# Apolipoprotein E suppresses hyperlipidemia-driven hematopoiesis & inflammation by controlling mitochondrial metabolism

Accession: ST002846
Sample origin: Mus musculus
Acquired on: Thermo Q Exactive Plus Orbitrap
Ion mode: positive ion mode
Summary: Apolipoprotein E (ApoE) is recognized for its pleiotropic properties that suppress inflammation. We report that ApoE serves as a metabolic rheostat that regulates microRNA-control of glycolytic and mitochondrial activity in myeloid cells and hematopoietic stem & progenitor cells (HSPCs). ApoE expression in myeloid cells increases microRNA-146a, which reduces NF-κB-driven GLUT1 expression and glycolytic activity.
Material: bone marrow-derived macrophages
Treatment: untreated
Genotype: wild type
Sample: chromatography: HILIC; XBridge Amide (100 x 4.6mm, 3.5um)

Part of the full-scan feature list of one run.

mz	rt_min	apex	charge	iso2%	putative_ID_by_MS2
105.042	2.37	3.8e6	1	-
132.102	2.37	2.7e6	-	-
136.940	2.37	1.7e6	-	-
165.051	2.40	3.0e6	-	-
146.165	2.40	1.7e6	1	-	spermidine, C7H19N3 [M+H]+
81.045	2.58	5.8e6	-	-
136.940	2.58	1.7e6	-	-
132.102	2.66	2.8e6	-	-
81.045	2.69	6.0e6	-	-
886.400	2.89	4.1e6	1	18
721.506	2.89	1.6e6	1	12
654.331	2.92	2.0e7	1	8
886.557	2.92	5.9e6	1	-
536.166	2.92	5.5e6	1	29
884.542	2.92	5.1e6	1	-
680.479	2.92	3.8e6	1	9
860.542	2.92	3.5e6	1	-
888.572	2.92	3.5e6	1	26
628.194	2.92	3.2e6	1	40
862.556	2.92	2.6e6	1	-
695.357	2.92	1.9e6	1	8
702.212	2.92	1.8e6	1	49
610.184	2.92	1.4e6	1	33
864.572	2.92	1.3e6	1	-
637.303	2.92	1.3e6	1	-
391.284	2.95	5.5e6	1	-
554.176	2.95	3.0e6	1	29
838.557	2.95	2.7e6	1	-
840.572	2.95	1.7e6	1	-
422.290	2.98	1.6e6	1	73
338.342	3.03	7.8e6	1	-
228.196	3.03	5.8e6	1	-
226.180	3.03	4.9e6	1	-
457.304	3.03	4.4e6	1	-
244.191	3.03	3.8e6	1	-
360.181	3.03	2.3e6	1	-
675.675	3.03	2.2e6	1	-
366.228	3.03	1.5e6	-	-
209.154	3.03	1.4e6	-	-
399.250	3.06	6.8e7	1	3	Tri(butoxyethyl)phosphate, C18H39O7P [M+H]+
83.060	3.06	1.8e7	-	-
434.312	3.06	7.5e6	1	-
437.206	3.06	6.4e6	1	7
421.233	3.06	4.8e6	1	-
286.238	3.06	3.6e6	1	-
269.211	3.06	2.6e6	1	-
401.341	3.06	1.9e6	-	-
444.380	3.06	1.4e6	1	-
393.286	3.08	1.9e8	1	3
376.259	3.08	2.8e7	1	2	C21H34N3O3+
768.536	3.08	1.9e7	1	12
414.215	3.08	1.6e7	1	6
398.241	3.08	7.0e6	-	-
789.466	3.08	3.9e6	1	17
773.492	3.08	3.2e6	1	12
272.222	3.08	2.9e6	1	-
350.326	3.08	2.7e6	1	52
394.352	3.08	2.3e6	1	-
255.196	3.08	2.1e6	1	-
452.394	3.08	1.4e6	1	-
336.311	3.11	2.5e6	1	-
438.379	3.11	2.4e6	1	-
380.337	3.11	2.0e6	1	-
258.207	3.11	1.6e6	1	-
241.180	3.11	1.3e6	-	-
459.308	3.11	1.3e6	-	-
322.295	3.11	1.3e6	-	-
444.332	3.14	9.3e6	1	-
509.287	3.14	7.3e6	1	5
465.261	3.14	4.2e6	1	-
400.305	3.14	3.7e6	1	-
493.313	3.14	3.5e6	1	-
329.230	3.14	2.9e6	-	-
449.287	3.14	2.9e6	1	-
482.405	3.14	2.2e6	1	-
424.363	3.14	2.2e6	1	-
468.389	3.14	2.1e6	1	-
308.279	3.14	2.0e6	-	-
410.347	3.14	1.7e6	-	-
489.319	3.14	1.4e6	-	-
503.335	3.14	1.4e6	-	-
547.361	3.14	1.4e6	-	-
300.217	3.14	1.3e6	-	-
532.385	3.17	1.5e7	1	6
324.274	3.17	1.4e7	1	-
488.358	3.17	1.2e7	1	6
553.314	3.17	8.3e6	1	7
307.248	3.17	4.9e6	1	-
345.204	3.17	3.3e6	1	-
537.340	3.17	2.4e6	1	-
512.416	3.17	2.2e6	1	-
526.431	3.17	2.0e6	1	-
332.279	3.17	2.0e6	-	-
320.279	3.17	1.9e6	1	-
454.374	3.17	1.7e6	1	-
570.457	3.17	1.6e6	1	-
533.346	3.17	1.4e6	-	-
576.410	3.20	1.6e7	1	7
597.340	3.20	1.0e7	1	8
641.365	3.20	8.7e6	1	12
294.227	3.20	2.9e6	-	-
306.264	3.20	2.4e6	1	-
302.233	3.20	2.3e6	-	-
542.426	3.20	2.0e6	1	-
498.400	3.20	1.9e6	1	-
556.441	3.20	1.9e6	1	-
581.366	3.20	1.7e6	1	-
600.468	3.20	1.7e6	1	-
285.094	3.20	1.6e6	-	-
285.206	3.20	1.5e6	-	-
563.355	3.20	1.3e6	-	-
283.167	3.20	1.3e6	-	-
404.207	3.22	6.7e7	1	4	C22H30NO6+
425.136	3.22	2.5e7	1	6
83.060	3.22	1.8e7	1	-
387.180	3.22	1.7e7	1	-
445.233	3.22	1.6e7	1	4
620.436	3.22	1.4e7	1	9
664.462	3.22	1.1e7	1	9
404.218	3.22	8.6e6	1	28
387.193	3.22	8.2e6	1	10
708.488	3.22	7.6e6	1	10
409.162	3.22	6.6e6	1	-
685.391	3.22	6.5e6	1	13
368.264	3.22	3.4e6	1	-
288.217	3.22	2.8e6	1	-
258.170	3.22	2.4e6	-	-
324.202	3.22	2.0e6	-	-
625.391	3.22	1.7e6	1	-
271.191	3.22	1.6e6	-	-
409.175	3.22	1.5e6	-	-
586.452	3.22	1.5e6	1	-
811.307	3.22	1.4e6	-	-
343.188	3.22	1.4e6	-	-
310.222	3.25	2.1e7	1	-
293.196	3.25	1.1e7	1	2
331.152	3.25	6.6e6	1	-
752.513	3.25	5.4e6	1	-
729.418	3.25	4.5e6	1	13
315.178	3.25	4.1e6	1	6
228.196	3.25	3.0e6	1	-
796.540	3.25	2.9e6	1	10
773.443	3.25	2.7e6	1	16
817.470	3.28	1.5e6	1	-
840.566	3.28	1.3e6	1	-
328.176	3.28	1.3e6	-	-
214.180	3.33	1.8e6	1	-
316.212	3.36	4.2e6	1	-
254.160	3.36	3.7e6	-	-
271.152	3.39	3.2e6	1	-
245.115	3.39	2.4e6	-	-
389.251	3.39	2.2e6	1	-
242.175	3.39	2.2e6	-	-
384.295	3.39	2.1e6	1	-
224.186	3.42	5.4e6	1	-
207.159	3.42	5.3e6	1	-
249.170	3.42	3.1e6	1	-
266.196	3.42	3.0e6	1	-
287.126	3.42	2.3e6	1	-
331.209	3.45	1.9e7	1	2
326.253	3.45	1.6e7	1	2
309.227	3.45	1.3e7	1	-
347.183	3.45	1.1e7	1	7
64.016	3.45	4.1e6	1	-
485.358	3.45	2.5e6	1	-
144.982	3.45	1.3e6	-	-
240.180	3.47	1.2e8	1	1
261.110	3.47	2.4e7	1	7
83.060	3.47	1.9e7	-	-
245.136	3.47	8.2e6	1	-
223.154	3.47	6.8e6	1	-
282.191	3.47	1.9e6	-	-
95.060	3.47	1.9e6	1	-	C5H7N2+
521.335	3.47	1.8e6	1	27
243.183	3.47	1.6e6	2	-
287.146	3.47	1.4e6	-	-
247.154	3.47	1.3e6	-	-
81.045	3.50	7.1e6	-	-
251.185	3.53	1.7e8	1	1
273.167	3.53	9.6e7	1	1
289.141	3.53	4.7e7	1	6
268.212	3.53	2.2e7	1	-
794.604	3.61	7.1e7	1	-	PC O-38:5, C46H84NO7P [M+H]+
792.589	3.61	1.4e7	1	-
820.620	3.61	1.0e7	1	-
822.635	3.61	8.0e6	1	-
818.605	3.61	6.2e6	1	-
832.586	3.61	5.7e6	1	-
858.599	3.61	3.7e6	1	-
830.569	3.61	3.5e6	1	-
856.584	3.61	2.8e6	1	-
790.572	3.61	2.6e6	1	-
88.288	3.61	1.5e6	-	-
854.567	3.61	1.5e6	1	-
816.586	3.61	1.5e6	1	-
768.588	3.64	8.3e7	1	13
810.599	3.64	8.2e7	1	17	PC 38:4, C46H84NO8P [M+H]+
808.584	3.64	6.1e7	1	-
766.573	3.64	2.1e7	1	-
806.569	3.64	1.8e7	1	-
836.614	3.64	1.7e7	1	-
834.600	3.64	1.5e7	1	-
85.398	3.64	3.4e6	-	-
780.589	3.64	3.3e6	1	-
90.066	3.64	3.0e6	-	-
782.601	3.64	2.6e6	1	-
89.842	3.64	2.4e6	-	-
85.397	3.64	1.7e6	-	-
240.144	3.64	1.6e6	-	-
85.510	3.64	1.5e6	-	-
848.554	3.64	1.4e6	1	-
90.064	3.64	1.4e6	-	-
88.400	3.64	1.4e6	-	-
822.599	3.64	1.3e6	1	-
237.170	3.67	3.4e6	1	-
772.620	3.67	1.6e6	1	17
804.553	3.67	1.5e6	1	-
797.586	3.67	1.5e6	1	29
782.568	3.70	8.5e7	1	27
786.599	3.70	3.8e7	1	25	PC 36:2, C44H84NO8P [M+H]+
193.143	3.70	1.3e7	1	-
780.553	3.70	7.6e6	1	-
210.170	3.70	7.0e6	1	-
215.125	3.70	6.4e6	1	-
231.099	3.70	5.2e6	-	-
740.558	3.70	3.9e6	1	17
752.557	3.70	3.3e6	1	-
754.572	3.70	2.7e6	1	14
87.063	3.70	1.8e6	-	-
820.524	3.70	1.7e6	1	29
87.399	3.70	1.5e6	-	-
746.605	3.72	6.4e6	1	11
750.542	3.72	6.4e6	1	-
772.583	3.72	3.2e6	1	-
744.589	3.72	3.0e6	1	-
86.951	3.72	2.6e6	-	-
774.598	3.72	2.4e6	1	-
748.526	3.72	2.2e6	1	-
84.507	3.72	1.7e6	-	-
760.583	3.75	9.2e7	1	12	PC 34:1, C42H82NO8P [M+H]+
758.568	3.75	2.9e7	1	-
724.527	3.75	1.2e7	1	12
746.568	3.75	7.6e6	1	14
718.573	3.75	4.7e6	1	12
730.538	3.75	4.3e6	1	-
768.552	3.75	3.6e6	1	20
754.536	3.75	3.0e6	1	-
756.552	3.75	2.9e6	1	-
798.535	3.75	1.9e6	1	17
198.053	3.75	1.9e6	-	-
84.620	3.75	1.7e6	-	-
712.527	3.75	1.4e6	1	-
732.553	3.78	4.7e7	1	18
83.060	3.78	1.6e7	-	-
704.522	3.78	2.7e6	-	-
466.175	3.78	2.6e6	1	-
826.595	3.78	2.2e6	1	23
718.537	3.78	2.0e6	1	-
81.394	3.78	1.9e6	-	-
868.641	3.78	1.7e6	1	-
824.581	3.78	1.5e6	1	-
326.378	3.78	1.4e6	1	-
720.552	3.78	1.4e6	1	-
744.553	3.78	1.4e6	1	-
226.165	3.80	9.6e6	-	-
209.138	3.80	7.2e6	-	-
706.537	3.80	4.7e6	1	-
360.362	3.80	3.2e6	-	-
298.347	3.80	2.2e6	-	-
270.316	3.83	1.8e7	1	-	C18H40N+
332.331	3.83	1.4e7	1	-
302.233	3.83	5.0e6	1	-
323.162	3.83	2.5e6	-	-
223.154	3.83	2.2e6	-	-
307.188	3.83	1.7e6	-	-
304.300	3.86	3.2e6	-	-
496.340	3.92	5.8e6	1	4	LPC 16:0, C24H50NO7P [M+H]+
524.372	3.92	3.6e6	1	-	LPC 18:0, C26H54NO7P [M+H]+
502.293	3.92	2.7e6	1	-
522.356	3.92	1.5e6	1	-
544.340	3.92	1.3e6	1	-
217.104	4.17	1.0e7	1	1
233.078	4.17	2.9e6	1	6
123.055	4.17	2.3e6	-	-
105.042	4.20	2.1e6	-	-
130.159	4.20	1.9e6	1	-
192.159	4.23	1.4e6	1	-
300.201	4.28	2.8e6	1	-
344.227	4.28	1.6e6	1	-
195.123	4.31	4.8e7	1	1
212.149	4.31	1.5e7	1	1
173.078	4.31	5.8e6	1	-
256.175	4.31	4.7e6	1	2
122.081	4.31	3.5e6	1	-
239.149	4.31	3.5e6	1	3
298.096	4.31	3.2e6	1	4	5'-methylthioadenosine, C11H15N5O3S [M+H]+
101.071	4.31	2.8e6	1	-
189.052	4.31	2.6e6	-	-
186.058	4.31	1.4e6	1	-
168.123	4.34	1.4e7	1	2
144.982	4.34	4.6e6	1	40
244.191	4.34	1.3e6	1	-
151.096	4.37	2.2e7	1	1
83.060	4.37	1.7e7	-	-
123.055	4.37	8.4e6	1	-
132.102	4.40	2.9e6	-	-	C6H14NO2+
90.055	4.40	1.4e6	-	-
81.045	4.51	6.0e6	-	-
81.045	4.56	6.4e6	-	-
139.915	4.56	1.6e6	-	-
173.078	4.73	5.0e6	-	-
132.102	4.73	2.8e6	-	-	C6H14NO2+
83.060	4.79	1.7e7	1	-
81.045	4.79	6.7e6	1	-
95.060	4.79	1.9e6	-	-	C5H7N2+
173.078	4.91	4.2e6	-	-
170.081	5.19	1.3e7	-	-
64.016	5.19	3.7e6	-	-
83.060	5.22	1.5e7	-	-
79.990	5.28	4.3e6	-	-
105.042	5.36	4.1e6	-	-
208.154	5.48	7.2e6	1	1	C9H22NO4+
64.016	5.53	3.8e6	-	-
81.045	5.56	5.8e6	-	-
64.016	5.62	3.8e6	-	-
81.045	5.67	5.5e6	-	-
202.180	5.70	2.3e7	1	-	4-Hydroxy-1-(2-hydroxyethyl)-2,2,6,6-tetramethylpiperidine, C11H23NO2 [M+H]+
171.149	5.70	3.3e6	1	-
83.060	5.90	1.1e7	-	-
81.045	6.19	3.1e6	-	-
105.042	6.19	2.3e6	-	-
81.045	6.44	3.3e6	-	-
83.060	6.47	9.4e6	-	-
79.990	6.50	2.7e6	-	-
105.042	6.59	3.2e6	-	-
227.125	6.61	1.3e6	1	-
114.066	6.64	1.2e7	1	-
165.051	6.64	2.1e6	1	-
81.045	6.67	3.4e6	-	-
64.016	6.73	4.3e6	1	-
105.042	6.73	3.0e6	-	-
181.028	6.75	3.1e6	1	-
170.081	6.84	5.5e6	1	-
246.170	6.84	2.8e6	1	-
132.102	6.84	2.2e6	-	-
158.154	6.87	7.3e6	1	-
83.060	6.90	1.1e7	-	-
81.045	6.90	3.3e6	-	-
74.096	7.01	3.8e6	1	-
232.154	7.27	1.4e6	1	-
166.086	7.30	4.8e6	-	-
144.982	7.33	1.8e6	-	-
104.106	7.39	4.0e6	-	-
205.097	7.39	3.6e6	1	-	Tryptophan, C11H12N2O2 [M+H]+
166.086	7.45	2.2e7	1	-
120.081	7.45	2.8e6	1	-
105.110	7.50	2.0e7	1	-
148.114	7.50	4.5e6	1	-
104.110	7.50	2.4e6	-	-
104.110	7.50	2.4e6	-	-
133.105	7.53	2.5e6	-	-
83.060	7.56	6.6e6	-	-
146.980	7.56	1.4e6	-	-
86.096	7.59	3.2e6	-	-
713.065	7.61	1.4e7	1	79
711.068	7.61	1.2e7	1	-
717.059	7.61	6.2e6	-	-
709.071	7.61	6.1e6	1	-
719.056	7.61	2.6e6	1	31
707.074	7.61	1.3e6	1	-
144.982	7.70	4.8e6	1	-
81.045	7.79	3.0e6	-	-
90.091	7.79	2.0e6	-	-
132.102	7.82	2.2e8	1	-
166.086	7.82	9.1e6	1	-	C9H12NO2+
335.106	7.82	6.9e6	1	4
144.982	7.82	6.4e6	1	40
105.042	7.82	2.6e6	-	-
218.138	7.84	3.9e7	1	1	C10H20NO4+
220.118	7.84	1.8e7	1	-
86.096	7.84	1.4e7	1	-
83.060	7.84	1.1e7	-	-
122.081	7.84	3.8e6	1	2
242.100	7.84	3.0e6	1	-
173.128	7.84	2.4e6	1	-
90.055	7.84	2.1e6	1	-
209.102	7.84	2.1e6	-	-
132.097	7.84	1.9e6	-	-
132.107	7.84	1.6e6	-	-
226.128	7.84	1.5e6	-	-
132.106	7.84	1.4e6	-	-
258.074	7.84	1.3e6	-	-
137.071	7.87	5.5e6	1	-
231.084	7.87	3.8e6	1	-
164.128	7.87	2.2e6	-	-
132.096	7.87	1.8e6	-	-
353.116	7.93	6.0e6	1	5
222.055	7.93	2.4e6	1	-
150.058	7.93	1.3e6	-	-	Methionine, C5H11NO2S [M+H]+
64.016	7.98	7.6e6	-	-
